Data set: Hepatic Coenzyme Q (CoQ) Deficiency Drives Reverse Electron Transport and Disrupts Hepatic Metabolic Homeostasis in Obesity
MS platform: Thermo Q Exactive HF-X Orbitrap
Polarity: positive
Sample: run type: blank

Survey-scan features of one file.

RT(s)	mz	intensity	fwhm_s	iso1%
34	342.961	1.4e4	36	-
34	116.002	1.1e4	10	-
34	92.038	1.1e4	31	-
35	380.874	1.5e4	12	-
35	140.107	1.4e4	19	-
35	144.998	1.3e4	45	-
35	196.918	1.3e4	13	-
35	114.114	9.6e3	23	-
37	240.982	1.3e4	12	-
37	246.912	1.2e4	37	-
38	156.139	1.5e4	43	-
38	392.907	1.2e4	33	-
39	145.014	1.9e4	39	-
39	104.071	1.4e4	25	-
39	226.988	1.3e4	23	-
39	144.033	1.3e4	17	-
39	115.089	1.1e4	7	-
39	341.873	1.1e4	11	-
39	184.181	9.6e3	15	-
39	187.004	9.6e3	19	-
40	102.034	2.3e4	20	-
40	144.951	1.8e4	40	-
40	113.060	1.7e4	27	-
40	170.926	1.6e4	21	-
40	180.102	1.5e4	19	-
40	372.231	1.4e4	7	-
40	272.186	9.0e3	11	-
42	502.974	2.1e4	61	-
42	194.079	1.4e4	39	-
42	138.092	1.2e4	12	-
42	173.992	1.2e4	22	-
42	186.185	9.4e3	18	-
43	307.161	1.4e4	24	-
43	130.967	1.4e4	21	-
43	260.906	1.3e4	24	-
43	146.165	1.2e4	13	-
43	484.925	1.2e4	15	-
43	95.061	1.1e4	19	-
43	196.918	1.1e4	20	-
43	143.036	1.1e4	11	-
